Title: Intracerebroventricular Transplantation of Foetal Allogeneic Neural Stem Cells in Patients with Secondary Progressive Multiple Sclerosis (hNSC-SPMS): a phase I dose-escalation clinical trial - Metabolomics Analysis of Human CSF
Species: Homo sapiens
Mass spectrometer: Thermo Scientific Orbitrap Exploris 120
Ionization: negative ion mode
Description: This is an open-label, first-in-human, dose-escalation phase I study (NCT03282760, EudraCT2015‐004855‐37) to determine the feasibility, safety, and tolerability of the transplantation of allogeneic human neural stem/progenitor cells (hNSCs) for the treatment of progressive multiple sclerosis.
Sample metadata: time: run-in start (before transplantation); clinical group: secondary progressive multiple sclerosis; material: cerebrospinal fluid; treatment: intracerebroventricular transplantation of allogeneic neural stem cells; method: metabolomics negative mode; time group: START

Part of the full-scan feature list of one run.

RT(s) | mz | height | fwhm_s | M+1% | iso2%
144 | 450.0928 | 1.2e6 | 1 | - | -
144 | 74.9908 | 9.3e5 | 1 | - | -
144 | 519.1036 | 8.3e5 | 3 | 40 | 21
144 | 595.1017 | 7.6e5 | 3 | 48 | 33
144 | 150.9888 | 4.5e5 | 1 | - | -
144 | 103.0401 | 3.5e5 | 1 | - | -
144 | 167.0203 | 3.4e5 | 2 | - | -
144 | 359.0474 | 3.4e5 | 2 | - | -
144 | 112.9881 | 2.9e5 | 8 | - | -
144 | 180.0337 | 2.8e5 | 1 | - | -
144 | 820.5613 | 1.9e5 | 2 | - | -
144 | 118.0159 | 1.5e5 | 7 | - | -
144 | 128.0353 | 1.3e5 | 3 | - | -
144 | 896.1544 | 3.7e5 | 8 | - | -
144 | 125.9002 | 3.6e5 | 9 | - | -
144 | 212.0459 | 3.4e5 | 2 | - | -
144 | 155.0018 | 3.3e5 | 7 | - | -
144 | 507.0858 | 2.4e5 | 2 | - | -
144 | 115.0037 | 2.0e5 | 3 | - | -
144 | 214.8594 | 1.4e5 | 7 | - | -
144 | 285.2435 | 1.3e5 | 2 | - | -
144 | 431.3013 | 1.2e6 | 1 | - | -
144 | 407.2569 | 6.6e5 | 1 | - | -
144 | 417.2858 | 4.4e5 | 2 | - | -
144 | 159.9426 | 1.9e5 | 4 | - | -
144 | 147.9589 | 1.2e5 | 6 | - | -
145 | 536.3809 | 2.8e5 | 6 | - | -
145 | 393.1044 | 2.6e5 | 2 | - | -
145 | 326.1877 | 2.0e5 | 9 | - | -
145 | 648.1284 | 1.6e5 | 4 | - | -
145 | 433.0664 | 1.3e6 | 1 | - | -
145 | 523.1163 | 1.0e6 | 1 | - | -
145 | 228.9661 | 9.5e5 | 1 | - | -
145 | 445.0847 | 9.1e5 | 1 | 30 | -
145 | 376.0409 | 8.2e5 | 1 | - | -
145 | 302.0050 | 6.8e5 | 1 | - | -
145 | 313.0422 | 6.1e5 | 1 | - | -
145 | 303.0024 | 5.3e5 | 1 | - | -
145 | 581.0312 | 4.6e5 | 1 | - | -
145 | 539.0935 | 1.4e6 | 1 | 35 | 27
145 | 495.0489 | 8.4e5 | 2 | 26 | -
145 | 453.0361 | 8.1e5 | 1 | - | -
145 | 74.9907 | 5.0e5 | 2 | - | -
145 | 567.0884 | 4.1e5 | 2 | - | -
145 | 629.1250 | 3.9e5 | 1 | - | -
145 | 531.0463 | 3.9e5 | 2 | - | -
145 | 821.1163 | 3.1e5 | 5 | - | -
145 | 136.8628 | 2.3e5 | 2 | - | -
146 | 387.0610 | 5.5e5 | 1 | - | -
146 | 466.0891 | 4.0e5 | 1 | 33 | -
146 | 583.0288 | 3.8e5 | 2 | - | -
146 | 359.0840 | 2.5e5 | 4 | - | -
146 | 134.8647 | 8.7e5 | 30 | - | -
146 | 92.0215 | 7.9e5 | 2 | - | -
146 | 136.8632 | 4.0e5 | 2 | - | -
146 | 99.9258 | 3.6e5 | 13 | - | -
146 | 773.2043 | 2.7e5 | 4 | 61 | -
146 | 661.0247 | 2.5e5 | 1 | - | -
146 | 787.2204 | 1.6e5 | 3 | - | -
146 | 860.0904 | 1.6e5 | 2 | - | -
147 | 205.1597 | 7.7e5 | 1 | - | -
147 | 560.0390 | 3.3e5 | 2 | - | -
147 | 165.0193 | 3.0e5 | 3 | - | -
147 | 726.1783 | 3.0e5 | 3 | - | -
147 | 226.0653 | 2.6e5 | 4 | - | -
147 | 236.0962 | 1.9e5 | 9 | - | -
147 | 745.1187 | 1.1e6 | 2 | 39 | -
147 | 74.9907 | 1.1e6 | 2 | - | -
147 | 317.0723 | 8.8e5 | 3 | - | -
147 | 241.0390 | 8.3e5 | 1 | - | -
147 | 168.0411 | 7.9e5 | 3 | - | -
147 | 300.0257 | 7.5e5 | 1 | - | -
147 | 583.1194 | 6.1e5 | 1 | - | -
147 | 433.3171 | 5.7e5 | 1 | - | -
147 | 93.0013 | 5.0e5 | 3 | - | -
147 | 781.0947 | 4.4e5 | 3 | 70 | 81
147 | 655.0673 | 3.9e5 | 2 | - | -
147 | 653.0862 | 2.9e5 | 2 | - | -
147 | 243.0533 | 2.8e5 | 3 | - | -
147 | 506.0516 | 2.8e5 | 4 | - | -
147 | 727.1792 | 2.5e5 | 2 | - | -
147 | 748.1175 | 1.9e5 | 2 | - | -
147 | 645.0662 | 1.9e5 | 2 | - | -
147 | 743.1936 | 1.4e6 | 3 | 71 | 50
147 | 378.0029 | 1.1e6 | 1 | - | -
147 | 167.0398 | 7.9e5 | 3 | 19 | -
147 | 168.0373 | 7.8e5 | 3 | - | -
147 | 600.1141 | 6.7e5 | 1 | - | -
147 | 150.0130 | 6.4e5 | 2 | - | -
147 | 601.1110 | 5.6e5 | 1 | - | -
147 | 317.0548 | 2.8e5 | 2 | - | -
147 | 147.9589 | 1.7e5 | 4 | - | -
147 | 167.0451 | 9.5e5 | 4 | - | -
147 | 226.0616 | 4.6e5 | 3 | - | -
147 | 377.0391 | 2.4e5 | 1 | - | -
147 | 285.0653 | 1.9e5 | 5 | - | -
148 | 509.1008 | 1.2e6 | 1 | - | -
148 | 433.0662 | 1.1e6 | 1 | - | -
148 | 523.1163 | 7.7e5 | 1 | - | -
148 | 445.0848 | 6.5e5 | 2 | - | -
148 | 302.0051 | 4.8e5 | 1 | - | -
148 | 503.0655 | 4.6e5 | 1 | - | -
148 | 747.1179 | 3.8e5 | 3 | - | -
148 | 317.0788 | 2.5e5 | 4 | - | -
148 | 201.9574 | 2.1e5 | 4 | - | -
148 | 953.1223 | 1.8e5 | 4 | - | -
148 | 583.0834 | 1.8e5 | 3 | - | -
148 | 151.0065 | 1.0e6 | 2 | - | -
148 | 431.3014 | 9.2e5 | 1 | - | -
148 | 407.2570 | 9.0e5 | 2 | - | -
148 | 421.3091 | 5.1e5 | 2 | 30 | 23
148 | 136.8632 | 4.6e5 | 2 | - | -
148 | 524.0624 | 3.1e5 | 5 | - | -
148 | 409.2538 | 2.9e5 | 1 | - | -
148 | 577.0868 | 1.7e5 | 1 | - | -
148 | 418.2891 | 1.1e5 | 2 | - | -
148 | 66.0098 | 1.1e5 | 6 | - | -
148 | 883.3502 | 6.5e5 | 1 | - | -
148 | 505.0515 | 6.4e5 | 2 | - | -
148 | 135.8948 | 2.0e5 | 3 | - | -
148 | 822.1165 | 1.7e5 | 5 | - | -
148 | 168.9894 | 9.1e4 | 2 | - | -
148 | 445.3535 | 1.1e6 | 3 | 22 | -
148 | 299.2592 | 7.5e5 | 1 | 21 | -
148 | 857.0925 | 4.5e5 | 3 | - | -
148 | 858.0930 | 4.4e5 | 1 | 71 | 40
148 | 431.3377 | 4.1e5 | 2 | - | -
148 | 597.0811 | 3.8e5 | 3 | 34 | 49
148 | 156.9447 | 3.6e5 | 24 | - | -
148 | 929.1324 | 2.3e5 | 6 | - | -
148 | 874.4906 | 2.2e5 | 18 | - | -
148 | 823.1153 | 1.9e5 | 2 | - | -
148 | 299.0988 | 1.1e5 | 6 | - | -
148 | 655.1593 | 1.1e5 | 2 | - | -
148 | 799.1232 | 1.1e5 | 2 | - | -
149 | 798.1277 | 9.2e4 | 1 | - | -
149 | 138.8602 | 8.5e4 | 6 | - | -
149 | 417.3221 | 2.1e5 | 10 | - | -
149 | 430.1030 | 1.1e5 | 2 | - | -
149 | 129.0555 | 1.1e5 | 2 | - | -
149 | 316.0570 | 4.4e5 | 2 | - | -
149 | 659.0268 | 3.5e5 | 1 | - | -
149 | 317.0547 | 2.9e5 | 2 | - | -
149 | 301.0409 | 2.2e5 | 2 | - | -
149 | 896.1555 | 2.1e5 | 6 | - | -
149 | 507.1214 | 1.6e5 | 2 | - | -
149 | 293.1793 | 1.5e5 | 6 | - | -
149 | 351.0522 | 1.0e5 | 5 | - | -
149 | 508.0312 | 7.7e4 | 3 | - | -
149 | 509.0099 | 7.5e4 | 2 | - | -
149 | 427.0674 | 5.3e5 | 2 | 34 | -
149 | 357.0681 | 2.2e5 | 1 | - | -
149 | 775.2014 | 2.0e5 | 2 | - | -
150 | 450.0928 | 4.0e5 | 2 | 27 | -
150 | 888.6236 | 2.2e5 | 1 | 31 | -
150 | 463.1132 | 2.1e5 | 2 | - | -
150 | 776.2017 | 1.9e5 | 2 | - | -
150 | 372.0656 | 1.1e5 | 4 | - | -
150 | 147.9465 | 7.8e4 | 4 | - | -
150 | 535.0983 | 7.1e4 | 4 | - | -
150 | 467.1235 | 1.8e5 | 2 | - | -
150 | 226.0072 | 1.8e5 | 2 | - | -
150 | 436.1000 | 9.3e4 | 2 | - | -
150 | 133.9918 | 8.2e4 | 4 | - | -
150 | 882.0838 | 6.9e4 | 2 | - | -
150 | 651.0496 | 6.6e4 | 1 | - | -
150 | 271.2279 | 2.6e5 | 2 | - | -
150 | 930.1333 | 1.8e5 | 6 | - | -
150 | 269.2122 | 1.8e5 | 2 | - | -
151 | 510.0598 | 2.6e5 | 2 | 38 | -
151 | 327.0943 | 1.7e5 | 1 | - | -
151 | 391.2887 | 1.0e5 | 4 | - | -
151 | 559.0387 | 5.2e5 | 1 | - | -
151 | 561.0356 | 3.4e5 | 1 | 48 | -
151 | 377.2991 | 2.3e5 | 5 | - | -
151 | 451.0573 | 1.9e5 | 2 | - | -
151 | 723.1079 | 1.4e5 | 2 | - | -
151 | 180.0336 | 1.2e5 | 4 | - | -
151 | 725.1051 | 1.2e5 | 2 | - | -
151 | 613.0756 | 1.1e5 | 2 | - | -
151 | 121.0296 | 9.0e4 | 5 | - | -
151 | 275.0364 | 1.4e5 | 5 | - | -
151 | 373.0630 | 6.6e4 | 2 | - | -
151 | 455.2672 | 6.3e4 | 2 | - | -
151 | 357.0138 | 8.9e5 | 4 | 20 | 13
151 | 263.2016 | 7.5e5 | 1 | - | -
151 | 450.0600 | 5.9e5 | 2 | - | -
151 | 226.0073 | 3.5e5 | 1 | - | -
151 | 259.1191 | 2.8e5 | 1 | - | -
151 | 277.1297 | 2.1e5 | 1 | - | -
151 | 385.1461 | 2.0e5 | 1 | - | -
151 | 307.1943 | 1.9e5 | 6 | - | -
151 | 724.1077 | 1.4e5 | 2 | - | -
151 | 281.2486 | 1.3e5 | 4 | - | -
151 | 842.5914 | 1.3e5 | 4 | - | -
151 | 565.1088 | 1.2e5 | 2 | - | -
151 | 523.0976 | 1.1e5 | 2 | - | -
151 | 485.2710 | 8.6e4 | 5 | - | -
151 | 881.0823 | 7.0e4 | 3 | - | -
152 | 645.1304 | 1.3e6 | 2 | 55 | 58
